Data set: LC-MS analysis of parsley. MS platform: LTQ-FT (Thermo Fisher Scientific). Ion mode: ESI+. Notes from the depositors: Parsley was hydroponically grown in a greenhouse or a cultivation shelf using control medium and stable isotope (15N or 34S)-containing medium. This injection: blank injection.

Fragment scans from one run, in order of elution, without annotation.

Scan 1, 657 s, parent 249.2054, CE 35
 m/z (Th)      Int.
  114.960       371
  116.917       102
  133.035        44
  144.152        83
  159.081        47
  173.031      1000
  174.917        86
  180.951        48
  193.093       102
  203.091       200
  208.971       113
  221.131        91
  231.141       424

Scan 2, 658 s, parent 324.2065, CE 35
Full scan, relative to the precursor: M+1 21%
 m/z (Th)      Int.
  268.131      1000

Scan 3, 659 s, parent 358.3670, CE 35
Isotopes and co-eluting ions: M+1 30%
 m/z (Th)      Int.
  340.381      1000

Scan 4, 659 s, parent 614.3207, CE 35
 m/z (Th)      Int.
  235.092        74
  489.184       191
  503.347       191
  508.927       210
  513.553       168
  543.531       133
  554.778        81
  567.642       238
  568.272       224
  569.957       257
  572.824       302
  585.550        88
  587.044       162
  595.848      1000
  596.867        69
  599.119       450
  605.329       257
  606.563       155

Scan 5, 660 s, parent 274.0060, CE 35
 m/z (Th)      Int.
  109.084        75
  151.176        80
  161.204        93
  189.136       320
  191.139        89
  193.239        71
  217.169       295
  227.132        95
  228.049       199
  231.271       233
  232.882      1000
  242.135        68
  246.187       125
  250.951       285
  255.247       641
  256.057       895
  257.250        97
  258.150       114

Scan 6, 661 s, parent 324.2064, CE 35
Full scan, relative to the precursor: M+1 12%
 m/z (Th)      Int.
  268.165      1000

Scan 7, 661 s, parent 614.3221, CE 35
 m/z (Th)      Int.
  243.781       103
  417.958       122
  442.403       118
  463.544       114
  509.314        93
  516.477        86
  521.104       189
  523.944       125
  540.936        89
  546.604        85
  554.827       240
  569.967       296
  573.061       532
  576.777       140
  584.569       154
  593.999       107
  596.339      1000
  597.597       169

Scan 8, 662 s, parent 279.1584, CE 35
 m/z (Th)      Int.
  149.040       231
  166.935        74
  204.904      1000
  260.957       112

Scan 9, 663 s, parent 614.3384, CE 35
 m/z (Th)      Int.
  178.051       155
  282.283       319
  323.293       304
  357.188       176
  371.367       130
  374.065       196
  404.093       147
  432.419       147
  463.298       145
  505.428       124
  521.066       216
  544.730        95
  555.050       268
  568.085       270
  570.369       233
  595.776       723
  596.559      1000
  597.647       317

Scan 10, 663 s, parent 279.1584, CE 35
 m/z (Th)      Int.
  149.070       252
  167.048       107
  204.970      1000
  237.970        87
  261.112       161

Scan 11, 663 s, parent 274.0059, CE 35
 m/z (Th)      Int.
  100.906        61
  160.168        43
  171.063        70
  174.993        52
  178.121        60
  191.208        63
  202.204       108
  203.239        55
  227.241        57
  229.902        56
  231.056        64
  233.074       408
  245.191       129
  251.065       173
  255.240       520
  256.114      1000
  257.135        83
  258.197        89

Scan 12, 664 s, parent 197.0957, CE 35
 m/z (Th)      Int.
  104.926      1000
  118.938       338

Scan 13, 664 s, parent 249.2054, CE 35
 m/z (Th)      Int.
  101.014        98
  114.924       441
  117.012       187
  133.120        63
  173.132      1000
  174.983       213
  180.871        60
  193.083        91
  203.077       252
  204.182        44
  205.015        58
  207.016       115
  208.083       143
  208.978       111
  221.279       132
  225.856        70
  231.204       741

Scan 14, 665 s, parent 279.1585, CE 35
 m/z (Th)      Int.
  148.949       250
  167.040        70
  204.794      1000
  237.738       173
  261.148       130

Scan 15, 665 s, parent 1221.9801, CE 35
 m/z (Th)      Int.
  858.141        56
  866.097        56
  878.185       155
  890.285       121
  978.264       219
  979.180        71
  990.125       383
 1090.034      1000

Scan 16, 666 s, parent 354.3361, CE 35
 m/z (Th)      Int.
  185.220       149
  201.932       233
  257.320       158
  267.211       761
  284.996       336
  299.302       148
  301.102       106
  307.729       322
  310.381       269
  311.043       131
  312.693      1000
  313.338       427
  318.874       188
  322.968       113
  330.874       139
  337.380       501
  339.262       180
  340.869       146

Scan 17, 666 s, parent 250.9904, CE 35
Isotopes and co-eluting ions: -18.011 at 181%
 m/z (Th)      Int.
  136.028       134
  151.069        41
  174.868       222
  180.092       102
  181.194        50
  191.200        40
  205.114        99
  206.972        91
  208.845       400
  210.046       471
  223.080       100
  226.808       122
  227.875       128
  232.950      1000
  235.006        90
  236.014        62

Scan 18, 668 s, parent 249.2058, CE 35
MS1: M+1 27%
 m/z (Th)      Int.
  100.943        58
  114.950       364
  116.932       125
  173.013      1000
  175.052        67
  189.118       108
  191.137        96
  193.139       109
  203.113        90
  205.109       114
  207.229        70
  208.029       166
  221.050        94
  230.955       625

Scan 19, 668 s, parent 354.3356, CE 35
 m/z (Th)      Int.
  160.147        82
  189.088        90
  209.163       117
  267.107       265
  283.055       107
  291.329       113
  307.818       170
  312.250       280
  313.027       871
  317.883        83
  322.943       195
  324.237       231
  329.072       168
  330.820       275
  331.864       167
  336.223      1000
  337.063       400
  338.803       819

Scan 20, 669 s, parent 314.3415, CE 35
 m/z (Th)      Int.
  268.321        41
  296.366      1000

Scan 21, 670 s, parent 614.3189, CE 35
 m/z (Th)      Int.
  253.304       199
  435.348       222
  442.696       171
  463.145       218
  479.440       138
  526.119       862
  532.340       148
  551.636       163
  554.930       364
  567.673       607
  569.676       410
  572.855       156
  576.115       153
  577.613       565
  578.838       419
  595.887       663
  596.747       433
  597.447      1000

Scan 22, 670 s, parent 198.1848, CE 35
 m/z (Th)      Int.
   69.006       335
   81.031       333
   83.094       772
   86.069       216
   93.001       352
   95.106       330
   97.062       950
  100.097       225
  105.010       666
  106.032      1000
  106.999       504
  111.064       296
  114.079       259
  119.988       328
  121.119       441
  128.042       292
  156.991       324
  180.093       376

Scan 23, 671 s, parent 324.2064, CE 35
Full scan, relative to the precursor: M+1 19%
 m/z (Th)      Int.
  268.168       905
  269.232      1000
  307.248        43

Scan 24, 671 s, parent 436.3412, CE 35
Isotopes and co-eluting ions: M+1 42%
 m/z (Th)      Int.
  279.149        55
  390.356        92
  391.123      1000
  394.806        48
  417.839       109
  418.514        51

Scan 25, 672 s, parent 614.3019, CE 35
 m/z (Th)      Int.
  176.923       158
  287.100       152
  303.145       200
  316.137       216
  427.174       149
  508.389       308
  521.525       254
  558.776       638
  567.976       600
  570.069       130
  576.811       479
  578.008       337
  579.043       542
  585.825       198
  589.225       389
  593.797       170
  595.820      1000
  596.748       205

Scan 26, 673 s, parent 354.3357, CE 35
 m/z (Th)      Int.
  326.405      1000
  338.970        40

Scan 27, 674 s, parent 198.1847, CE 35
 m/z (Th)      Int.
   69.022       414
   81.060       296
   82.997       797
   93.062       311
   94.968       353
   96.969       941
  100.048       230
  104.988      1000
  105.974       901
  107.073       434
  111.010       320
  114.106       303
  119.018       270
  119.966       321
  121.089       449
  134.960       218
  156.914       309
  180.095       492

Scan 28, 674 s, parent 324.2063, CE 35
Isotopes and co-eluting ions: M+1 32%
 m/z (Th)      Int.
  212.220        45
  268.248       761
  269.223      1000
  307.188        42

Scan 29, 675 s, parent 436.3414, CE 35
 m/z (Th)      Int.
  391.017      1000
  418.125       122
  421.008        65

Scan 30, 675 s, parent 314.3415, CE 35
 m/z (Th)      Int.
  272.734        68
  286.359       568
  296.313      1000

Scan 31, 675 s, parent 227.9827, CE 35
 m/z (Th)      Int.
  186.127        54
  186.908      1000
  190.078        43
  200.093        59
  209.950       422

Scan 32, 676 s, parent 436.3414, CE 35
 m/z (Th)      Int.
  149.108        96
  165.133        50
  166.967        83
  261.196        75
  354.755        52
  377.402       110
  391.245      1000
  394.759       151
  400.241       116
  417.507       164
  418.423       214
  419.158        61
  421.827        44

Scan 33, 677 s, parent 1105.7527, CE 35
 m/z (Th)      Int.
 1069.780       595
 1087.782      1000

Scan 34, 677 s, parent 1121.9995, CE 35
 m/z (Th)      Int.
  646.004        71
  678.213        84
  746.139        42
  766.203        93
  778.144       244
  790.149        50
  858.103        65
  878.172       250
  879.323        53
  880.242        69
  890.366       354
  969.994        62
  990.137      1000
  991.089       149

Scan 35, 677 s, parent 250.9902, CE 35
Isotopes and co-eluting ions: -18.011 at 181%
 m/z (Th)      Int.
  134.917        41
  136.008        69
  137.123        91
  173.056        41
  173.885        79
  174.960       163
  180.151       133
  204.179        46
  205.172       113
  207.105        72
  209.011       487
  209.993       417
  222.957       171
  226.944       142
  227.921       119
  233.100      1000
  234.893        92
  236.153        46

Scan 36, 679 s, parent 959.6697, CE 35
 m/z (Th)      Int.
  887.573      1000
  895.188       792

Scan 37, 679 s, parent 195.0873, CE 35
 m/z (Th)      Int.
   88.970        59
  138.130      1000
  151.025        55
  176.909       664

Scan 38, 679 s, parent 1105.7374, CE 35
 m/z (Th)      Int.
  679.501       606
  938.563      1000

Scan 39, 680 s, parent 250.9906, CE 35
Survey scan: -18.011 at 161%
 m/z (Th)      Int.
  136.128       107
  175.002       114
  180.168        90
  181.171        44
  207.105        44
  208.981       574
  210.038       417
  211.030        54
  215.157        47
  223.139        71
  226.994        98
  227.912       164
  233.047      1000
  234.077        43
  234.976       117

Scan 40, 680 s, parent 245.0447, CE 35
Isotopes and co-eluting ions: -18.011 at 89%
 m/z (Th)      Int.
  117.988        57
  154.046        47
  171.040       140
  175.069        41
  184.899        94
  197.126        40
  199.035        95
  201.061        54
  203.230        40
  204.009       168
  209.123        99
  215.160       118
  227.102      1000
  228.222       241

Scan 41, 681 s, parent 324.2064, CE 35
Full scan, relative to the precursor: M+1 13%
 m/z (Th)      Int.
  268.165      1000

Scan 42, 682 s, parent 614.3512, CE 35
 m/z (Th)      Int.
  419.475       174
  443.364       138
  459.702        98
  508.568       287
  518.122       181
  551.306       117
  567.788       218
  571.477        89
  572.851       272
  574.326       104
  577.853        86
  578.931        79
  586.178        86
  587.346       160
  595.635      1000
  596.713       269
  597.457       132
  601.099       222

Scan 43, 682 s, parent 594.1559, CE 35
 m/z (Th)      Int.
  257.109        96
  353.904       127
  371.115       144
  468.108       181
  495.365       187
  522.043       279
  548.149       321
  548.897       139
  554.029       182
  571.985       225
  574.928       114
  575.998      1000
  579.986        73

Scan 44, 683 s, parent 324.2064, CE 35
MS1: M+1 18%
 m/z (Th)      Int.
  268.197      1000

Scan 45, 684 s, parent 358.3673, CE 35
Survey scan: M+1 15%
 m/z (Th)      Int.
  106.015      1000
  201.098        96
  268.231       478
  268.969       148
  288.339       155
  297.348       209
  298.325       378
  299.089       111
  302.301       106
  313.319       276
  315.661       641
  316.817       586
  317.802       211
  325.146        91
  338.837       506
  343.048       138
  350.108        92
  356.192       177

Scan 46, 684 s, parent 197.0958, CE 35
 m/z (Th)      Int.
  104.954      1000
  118.979       356
  178.949        48

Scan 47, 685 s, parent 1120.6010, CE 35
 m/z (Th)      Int.
  567.169       873
  878.128      1000
 1101.790       505

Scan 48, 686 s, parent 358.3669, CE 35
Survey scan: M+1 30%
 m/z (Th)      Int.
  340.419      1000

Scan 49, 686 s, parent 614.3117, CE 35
 m/z (Th)      Int.
  222.129        74
  287.032       495
  358.807        74
  415.406       136
  431.195       373
  488.978       410
  529.464       106
  537.395       296
  568.834       672
  572.921       304
  578.053       246
  578.822       366
  587.601      1000
  588.845       282
  595.947       354
  596.674       609
  597.446       127
  600.006       205

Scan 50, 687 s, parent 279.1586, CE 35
 m/z (Th)      Int.
  148.996       249
  167.073        58
  204.827      1000
  237.834       143
  260.982       123

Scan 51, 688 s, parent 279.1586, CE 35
 m/z (Th)      Int.
  148.892       321
  166.979        73
  204.242        89
  204.876      1000
  233.015        45
  237.917       146
  260.918       117

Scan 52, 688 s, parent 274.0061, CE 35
 m/z (Th)      Int.
  147.013        99
  161.180        70
  163.130        96
  169.135        66
  174.094        71
  176.143        81
  177.007        62
  199.109        94
  203.085       106
  215.213        71
  228.090       218
  231.087       127
  232.058       167
  232.917      1000
  244.955       199
  251.019       125
  255.045       508
  256.147       775

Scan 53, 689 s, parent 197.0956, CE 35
 m/z (Th)      Int.
  105.017      1000
  118.959       315
  179.020        46

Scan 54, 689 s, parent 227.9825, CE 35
 m/z (Th)      Int.
  170.969        71
  182.060        52
  186.920      1000
  200.202        40
  210.103       245
  212.031        41

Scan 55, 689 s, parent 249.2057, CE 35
 m/z (Th)      Int.
   96.953        44
  115.033       243
  117.140       109
  137.087        44
  173.062      1000
  175.027       110
  191.089        59
  193.054       147
  202.993       143
  208.119       122
  209.045        81
  221.044       208
  231.055       504

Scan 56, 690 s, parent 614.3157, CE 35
 m/z (Th)      Int.
  223.742       166
  282.912       109
  356.347        82
  411.385       163
  501.734       237
  509.487       246
  511.408       120
  568.851       619
  572.680       283
  573.315       629
  577.890       489
  583.888        75
  596.023      1000
  596.920       769
  598.010       162
  600.693       144

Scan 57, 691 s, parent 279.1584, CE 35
 m/z (Th)      Int.
  148.965       259
  166.993        52
  204.869      1000
  237.975        89
  261.086       109

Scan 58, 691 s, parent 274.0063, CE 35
 m/z (Th)      Int.
  109.083        82
  119.142        71
  147.140        92
  151.128       106
  181.062        98
  189.187       127
  191.143       151
  198.930        74
  203.136       292
  216.990       196
  231.274       103
  232.897      1000
  245.175       233
  246.111       197
  250.856       178
  255.263       513
  256.092       702
  259.032        92

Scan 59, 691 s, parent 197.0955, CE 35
 m/z (Th)      Int.
  104.935      1000
  118.991       332
  178.939        54

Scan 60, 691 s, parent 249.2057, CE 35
 m/z (Th)      Int.
  101.018       101
  117.059       141
  172.944      1000
  175.037       122
  189.118        43
  193.231        59
  203.063       132
  205.043        42
  206.170        40
  207.949        79
  209.024        45
  221.077       135
  231.044       408
  234.102        48

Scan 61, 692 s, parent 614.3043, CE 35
 m/z (Th)      Int.
  272.218       154
  484.011       109
  485.502       156
  503.937       109
  523.863       181
  531.683       122
  538.031       175
  567.538       633
  568.172       253
  571.829       360
  577.410       283
  579.024       154
  585.492       753
  587.988       185
  593.445        99
  596.976      1000
  603.679       170
  606.281       565

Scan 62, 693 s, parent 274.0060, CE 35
 m/z (Th)      Int.
  121.040        84
  148.924        96
  173.091       144
  198.921        79
  201.967       171
  203.251        86
  214.173        90
  217.039       112
  227.181       151
  233.023       547
  238.178       111
  245.233       101
  246.280       129
  250.857       216
  253.287       129
  255.108       538
  256.025      1000
  257.133        96

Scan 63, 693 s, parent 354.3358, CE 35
 m/z (Th)      Int.
  313.060        44
  326.404      1000

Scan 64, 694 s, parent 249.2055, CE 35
 m/z (Th)      Int.
  114.939       275
  116.900       100
  133.086        52
  173.044      1000
  175.105        82
  193.175       147
  203.052       127
  205.194        60
  207.149        40
  207.931       127
  208.922        85
  221.054       199
  225.835        43
  231.042       473

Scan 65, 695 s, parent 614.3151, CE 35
 m/z (Th)      Int.
  185.201       146
  239.176       182
  296.022       289
  346.008       488
  357.290       332
  360.381       234
  409.802       466
  415.272       307
  458.180       209
  522.531       387
  530.442       494
  567.776       768
  568.635       548
  571.919       132
  573.243       582
  586.998       411
  596.012      1000
  597.442       395

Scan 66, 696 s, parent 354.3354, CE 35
 m/z (Th)      Int.
  326.407      1000
  336.144        46

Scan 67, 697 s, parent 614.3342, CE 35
 m/z (Th)      Int.
  268.966        64
  314.363        55
  315.114       264
  358.312       106
  399.393       361
  501.577        96
  532.080        70
  534.720        78
  568.083       340
  568.860       301
  570.718       218
  581.213       141
  585.038        54
  588.860       160
  595.964      1000
  597.598       245

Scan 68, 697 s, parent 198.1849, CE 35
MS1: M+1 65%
 m/z (Th)      Int.
   68.919       313
   81.035       295
   83.020      1000
   86.011       218
   92.994       305
   95.054       384
   97.109       820
  100.051       224
  104.947       930
  106.019       661
  107.090       422
  111.062       288
  113.942       385
  118.986       250
  119.948       310
  120.981       583
  128.064       211
  180.066       603

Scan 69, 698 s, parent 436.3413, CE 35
 m/z (Th)      Int.
  278.897        45
  391.131      1000
  394.929        51
  416.818        42
  418.079       169

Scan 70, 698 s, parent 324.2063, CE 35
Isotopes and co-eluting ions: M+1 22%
 m/z (Th)      Int.
  268.167       715
  269.173      1000

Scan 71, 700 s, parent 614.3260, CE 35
 m/z (Th)      Int.
  177.197        67
  262.955        72
  265.198       115
  281.333       165
  301.160       146
  316.393       107
  443.957       153
  478.684        98
  539.612       447
  542.957       120
  567.805       156
  570.834       245
  585.623       102
  590.421       104
  594.061       162
  595.414       164
  596.195       438
  597.043      1000

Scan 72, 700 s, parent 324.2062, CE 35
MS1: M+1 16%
 m/z (Th)      Int.
  268.188       861
  269.163      1000
  307.021        42

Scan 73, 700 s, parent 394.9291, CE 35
 m/z (Th)      Int.
  226.256       220
  241.167       213
  255.277       236
  259.291       159
  265.185       253
  281.808       175
  283.044       153
  293.216       438
  313.236       302
  337.188       167
  338.986      1000
  348.208       574
  352.210       260
  353.405       252
  354.032       392
  365.038       193
  377.310       742
  390.854       211

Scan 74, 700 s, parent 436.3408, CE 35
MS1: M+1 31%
 m/z (Th)      Int.
  227.145        40
  390.084       100
  391.009      1000
  395.100        55
  418.077       251
  419.239        43
